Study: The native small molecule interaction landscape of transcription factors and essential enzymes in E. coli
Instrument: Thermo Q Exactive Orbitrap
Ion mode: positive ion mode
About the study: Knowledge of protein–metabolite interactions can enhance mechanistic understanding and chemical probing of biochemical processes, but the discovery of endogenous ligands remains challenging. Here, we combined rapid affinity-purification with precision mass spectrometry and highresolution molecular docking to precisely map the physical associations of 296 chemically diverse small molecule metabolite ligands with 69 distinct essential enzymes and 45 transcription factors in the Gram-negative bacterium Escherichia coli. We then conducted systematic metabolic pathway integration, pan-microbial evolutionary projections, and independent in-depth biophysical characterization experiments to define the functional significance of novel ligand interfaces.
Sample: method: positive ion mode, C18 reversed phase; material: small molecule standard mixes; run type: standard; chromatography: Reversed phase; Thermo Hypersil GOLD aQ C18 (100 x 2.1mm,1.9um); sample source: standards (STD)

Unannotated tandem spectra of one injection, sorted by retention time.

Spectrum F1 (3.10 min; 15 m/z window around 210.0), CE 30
51.9407(42)
55.9351(35)
61.0114(65)
72.9378(47)
81.0703(36)
90.9480(59)
95.0495(75)
105.0338(100)
132.9581(33)
134.9560(46)
141.0004(88)
150.9509(84)
152.9665(46)
157.0107(51)
158.0271(58)
168.9614(42)
177.9566(32)
189.0012(31)
192.9613(34)
196.9556(40)
202.9637(93)
203.0157(80)

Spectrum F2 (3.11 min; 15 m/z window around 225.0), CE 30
53.0393(9)
58.0659(26)
79.0547(19)
81.0705(9)
84.9601(22)
91.0545(17)
93.0703(46)
95.0495(24)
105.0337(18)
119.0493(19)
121.0284(12)
121.0649(22)
141.0004(21)
165.0545(41)
178.1229(11)
192.9621(21)
196.9331(10)
219.0470(19)
222.1122(24)
224.1278(100)
224.9269(24)
225.1308(13)

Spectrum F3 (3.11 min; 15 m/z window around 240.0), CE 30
51.9407(15)
55.9352(12)
57.0706(11)
58.0659(23)
72.9379(15)
81.0705(12)
84.9603(19)
89.0601(26)
90.9480(13)
105.0338(13)
107.0493(41)
121.0284(14)
133.0857(10)
186.9269(10)
208.8831(31)
218.8683(21)
220.8846(10)
224.8988(10)
224.9270(25)
226.8935(100)
236.8788(19)
239.0695(10)

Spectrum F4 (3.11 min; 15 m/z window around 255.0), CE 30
51.9408(13)
72.9379(7)
84.9602(6)
121.0285(49)
144.0806(11)
150.9510(7)
159.0679(8)
160.0759(8)
174.0912(100)
175.0388(13)
175.0949(13)
178.9454(9)
191.0694(8)
193.0857(8)
196.9561(15)
201.0544(13)
215.0698(9)
218.8683(14)
224.9270(7)
225.0549(8)
243.0649(17)
251.0700(17)

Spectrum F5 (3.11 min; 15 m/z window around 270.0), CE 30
51.9407(43)
55.0550(13)
55.9351(17)
57.0706(29)
67.9355(16)
69.0706(25)
71.0861(26)
72.9378(13)
81.0705(21)
85.1016(13)
90.9483(19)
95.0860(14)
174.0912(26)
208.8832(27)
218.8680(100)
219.8751(31)
220.8862(22)
225.8842(19)
226.8926(27)
236.8779(29)
262.9824(13)
264.9148(20)

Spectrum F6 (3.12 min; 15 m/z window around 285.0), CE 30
51.9407(11)
67.0549(7)
69.0706(9)
81.0704(9)
89.0602(14)
95.0860(10)
105.0337(25)
121.0285(46)
131.0490(16)
149.0231(8)
189.0544(7)
191.0342(10)
208.8829(9)
218.8685(26)
219.8719(7)
220.8840(10)
226.8933(9)
236.8785(9)
251.0700(100)
252.0731(16)
276.8738(7)
283.2625(23)

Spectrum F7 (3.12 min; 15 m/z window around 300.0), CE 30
51.9407(34)
105.0337(85)
149.0235(30)
157.0652(32)
169.0643(43)
185.0596(35)
187.0752(50)
215.0696(48)
217.0861(38)
218.8684(87)
219.8748(39)
220.8838(28)
226.8942(49)
236.8782(33)
243.0658(32)
245.0805(28)
247.0968(38)
254.8880(39)
263.0909(55)
268.9040(38)
275.0909(100)
277.1081(38)

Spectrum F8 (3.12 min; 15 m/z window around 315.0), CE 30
51.9407(5)
58.0659(5)
69.0708(4)
77.0423(8)
81.0703(4)
91.0579(7)
93.0372(11)
95.0859(4)
97.0648(4)
99.0443(5)
105.0339(8)
118.0655(4)
145.0759(58)
146.0794(5)
159.0682(10)
174.0912(100)
175.0947(13)
194.0266(4)
218.8685(9)
226.8936(4)
309.1312(9)
313.1178(5)

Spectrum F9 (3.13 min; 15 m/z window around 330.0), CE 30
51.9407(21)
69.0454(20)
72.0814(30)
72.9379(20)
75.0268(24)
81.0705(16)
89.0601(28)
93.0370(90)
98.9844(44)
105.0337(23)
133.0856(26)
147.1487(25)
167.0732(24)
174.0912(63)
174.9925(17)
182.0961(100)
218.8692(18)
308.9008(16)
325.2944(34)
328.2380(29)
328.3218(17)
328.9014(18)

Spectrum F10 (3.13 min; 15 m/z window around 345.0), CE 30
61.0112(22)
69.0705(20)
75.0266(25)
77.0423(56)
79.0215(24)
86.0967(14)
91.0583(55)
93.0370(94)
105.0337(20)
105.0733(21)
132.1021(13)
136.0617(52)
143.0491(14)
174.0916(23)
180.1015(23)
187.0386(26)
219.0648(58)
329.3230(100)
330.3268(26)
331.3230(12)
342.1329(43)
343.3377(12)

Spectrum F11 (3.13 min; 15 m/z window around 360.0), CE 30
51.9407(22)
52.0054(12)
58.0659(16)
69.0705(15)
71.0810(13)
72.9378(20)
81.0542(13)
84.0814(19)
89.0598(15)
97.0653(20)
105.0339(29)
106.8486(13)
107.0488(19)
112.1125(18)
119.0501(13)
121.1010(18)
134.6785(15)
156.4620(17)
174.0911(100)
201.0540(21)
346.3808(15)
353.8825(14)

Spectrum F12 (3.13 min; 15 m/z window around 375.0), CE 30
51.9407(20)
58.0659(13)
58.9613(12)
80.4477(10)
84.9601(27)
89.0602(22)
91.0546(12)
91.7550(20)
105.0338(25)
106.0653(31)
121.0286(11)
130.0648(15)
132.0450(12)
133.0261(12)
174.0911(48)
175.0395(21)
188.1073(13)
189.0134(12)
205.0607(100)
234.0315(12)
340.3192(14)
347.9085(12)

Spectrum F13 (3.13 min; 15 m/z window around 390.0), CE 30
57.0705(6)
69.0705(5)
70.0659(19)
71.0862(6)
84.0811(5)
90.9484(4)
105.0338(20)
112.1125(6)
116.0707(88)
117.0746(5)
121.0283(23)
124.9698(6)
131.0490(14)
149.0233(55)
167.0336(8)
174.0915(12)
191.0337(8)
251.0701(100)
252.0735(16)
279.0649(84)
280.0683(15)
355.1211(4)

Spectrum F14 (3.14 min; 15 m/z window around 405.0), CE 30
51.9407(2)
58.9613(2)
70.0659(1)
84.0810(2)
91.7544(2)
101.0599(1)
102.2412(1)
105.0334(1)
110.0602(2)
121.0289(1)
129.0547(2)
133.0968(2)
143.0601(3)
174.0912(3)
189.0546(3)
191.1176(100)
192.1214(9)
279.0873(3)
321.8182(2)
323.0889(1)
341.1014(1)
401.1263(1)

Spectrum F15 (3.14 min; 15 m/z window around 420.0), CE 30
51.9407(11)
57.0707(49)
70.0657(9)
71.0862(87)
72.0897(9)
84.0448(37)
85.1017(51)
102.0553(16)
105.0337(25)
121.0283(13)
127.1483(14)
129.0656(90)
147.0764(67)
149.0232(100)
150.0265(10)
174.0909(32)
212.0347(11)
251.0694(63)
279.0650(39)
299.0782(29)
300.0598(30)
301.0616(10)

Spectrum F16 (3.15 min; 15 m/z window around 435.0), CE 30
51.9408(50)
57.1045(45)
70.0658(64)
72.0817(43)
78.2661(47)
79.3013(44)
81.0705(48)
85.1011(47)
86.0969(51)
90.9773(46)
91.7616(76)
98.2257(43)
98.9846(100)
105.0340(50)
124.9698(59)
135.6529(44)
170.9569(44)
174.0914(54)
260.9636(61)
284.3743(46)
387.8690(85)
433.8707(56)

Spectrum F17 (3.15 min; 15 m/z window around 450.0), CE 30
70.0659(24)
71.0861(15)
84.0814(13)
85.1016(14)
86.0970(14)
98.0604(18)
105.0340(15)
109.0651(10)
149.0233(42)
154.0500(14)
173.0715(15)
174.0918(21)
271.0597(14)
290.1281(24)
321.0748(11)
354.8144(15)
428.1338(100)
429.1373(34)
445.1597(64)
446.1620(17)
448.1851(85)
449.1891(26)

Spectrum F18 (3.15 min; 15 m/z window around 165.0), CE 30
56.9429(7)
72.9378(13)
81.0704(9)
84.9602(28)
90.9481(20)
91.0546(9)
95.0495(7)
102.9706(7)
104.9636(15)
108.9585(8)
109.0650(24)
121.0285(17)
122.9740(15)
132.9585(17)
137.0596(22)
144.0807(15)
150.9688(10)
155.0302(8)
157.0097(8)
159.0133(9)
163.0388(100)
164.0423(11)

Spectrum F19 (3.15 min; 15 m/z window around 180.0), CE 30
51.9408(23)
61.0114(38)
67.9355(14)
72.9378(22)
79.0218(43)
90.9482(26)
102.9485(15)
105.0338(15)
119.9509(25)
125.9610(15)
132.9588(35)
134.9561(56)
150.9510(100)
152.9665(59)
159.0133(28)
159.0680(20)
163.9771(29)
168.9616(53)
169.0456(20)
173.0057(34)
174.0913(78)
177.9562(22)

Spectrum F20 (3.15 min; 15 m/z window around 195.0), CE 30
58.0659(37)
72.9377(18)
74.0970(52)
84.9602(38)
89.0602(57)
90.9481(22)
91.0548(20)
93.0704(18)
132.9586(28)
135.0440(68)
157.0109(18)
163.9768(23)
169.0457(21)
173.0056(43)
177.9559(26)
183.0613(29)
185.0062(26)
186.9372(21)
187.0216(37)
188.1069(73)
189.0544(22)
194.1174(100)

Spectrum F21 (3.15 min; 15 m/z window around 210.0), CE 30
51.9407(42)
55.9352(32)
57.0707(33)
58.0659(33)
61.0114(60)
72.9377(50)
90.9481(52)
95.0494(57)
105.0339(59)
132.9586(31)
134.9563(48)
141.0003(100)
150.9510(78)
152.9665(45)
157.0105(45)
158.0267(57)
173.0060(38)
187.0221(32)
192.9614(35)
196.9565(35)
202.9638(70)
203.0161(62)

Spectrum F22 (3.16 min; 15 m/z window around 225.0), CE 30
58.0659(32)
79.0547(20)
84.9601(25)
91.0546(19)
93.0703(47)
95.0495(31)
105.0338(13)
119.0491(15)
121.0650(23)
141.0000(18)
145.0759(14)
163.0385(12)
165.0545(35)
175.0388(17)
178.1220(12)
192.9619(18)
196.9336(11)
219.0468(15)
222.1120(25)
224.1280(100)
224.9272(25)
225.1310(12)

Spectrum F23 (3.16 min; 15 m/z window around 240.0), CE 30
51.9407(16)
57.0706(11)
58.0659(24)
72.9377(21)
81.0706(11)
84.9601(39)
89.0603(26)
90.9480(17)
105.0337(11)
107.0493(45)
121.0286(23)
133.0857(11)
142.1590(23)
180.9837(13)
186.9274(12)
208.8832(32)
218.8682(22)
220.8839(12)
224.9003(14)
224.9267(26)
226.8933(100)
236.8779(23)

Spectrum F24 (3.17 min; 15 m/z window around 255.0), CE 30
51.9408(12)
95.0496(9)
107.0495(7)
121.0285(54)
123.0441(17)
131.0490(15)
150.9507(6)
159.0681(9)
160.0753(7)
163.0387(11)
174.0912(100)
175.0389(8)
175.0951(11)
178.9460(7)
196.9562(12)
201.0544(8)
218.8687(12)
234.9688(9)
243.0648(9)
251.0699(43)
252.0734(8)
252.9792(7)

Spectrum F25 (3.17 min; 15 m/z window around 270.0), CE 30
51.9408(63)
55.0550(21)
55.9351(28)
57.0707(35)
69.0705(21)
71.0862(34)
72.9378(31)
83.0861(27)
95.0858(26)
174.0914(24)
178.9785(26)
208.8836(31)
208.9899(22)
218.8684(100)
218.9741(25)
219.8750(43)
220.8851(23)
226.8937(35)
234.9694(85)
236.8788(34)
236.9852(46)
252.9794(78)

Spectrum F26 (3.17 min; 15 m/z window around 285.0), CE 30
95.0496(7)
105.0338(21)
121.0285(79)
122.0319(8)
131.0491(16)
163.0388(9)
175.0389(15)
189.0544(72)
190.0578(12)
191.0336(9)
201.0544(11)
203.0703(7)
215.0704(9)
218.8680(9)
225.0546(7)
231.0645(6)
243.0650(24)
251.0699(100)
252.0735(21)
261.0755(8)
279.0894(13)
283.2624(7)

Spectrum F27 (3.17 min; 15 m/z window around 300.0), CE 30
51.9407(29)
55.9351(29)
105.0338(93)
121.0285(25)
174.0913(100)
208.8833(25)
215.0705(26)
218.8682(63)
226.8936(48)
234.9694(52)
236.8784(26)
236.9849(38)
252.9797(41)
254.8880(27)
262.9635(22)
263.0910(25)
268.9042(22)
275.0916(33)
276.9798(35)
280.9739(48)
283.0573(69)
300.0613(53)

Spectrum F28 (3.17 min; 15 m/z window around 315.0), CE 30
51.9407(10)
58.9613(12)
69.0705(10)
77.0422(19)
79.0216(13)
91.0579(29)
93.0372(43)
95.0859(14)
97.0650(16)
99.0442(15)
105.0336(21)
145.0757(75)
159.0669(13)
174.0913(100)
175.0940(14)
194.0268(20)
196.9569(15)
218.8683(24)
226.8943(13)
276.9810(11)
308.9001(18)
313.0711(11)

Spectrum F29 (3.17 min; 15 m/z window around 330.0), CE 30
57.0707(22)
72.0815(24)
72.9379(21)
75.0266(31)
84.9601(21)
89.0601(36)
93.0369(79)
98.9846(58)
105.0341(22)
133.0857(30)
147.1488(32)
167.0727(30)
174.0913(65)
182.0966(100)
183.0988(21)
186.9279(33)
187.0572(18)
218.8685(22)
252.9794(18)
302.9951(31)
325.2927(31)
328.2380(27)

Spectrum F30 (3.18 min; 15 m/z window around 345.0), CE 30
61.0112(9)
69.0453(13)
75.0268(10)
77.0423(29)
79.0216(10)
91.0543(100)
93.0371(35)
105.0338(65)
105.0731(8)
118.0656(11)
119.0492(13)
130.0651(20)
136.0616(21)
145.0759(25)
155.0602(12)
170.0706(7)
174.0913(44)
198.0660(13)
199.0738(16)
329.3227(35)
330.3249(9)
342.1309(13)
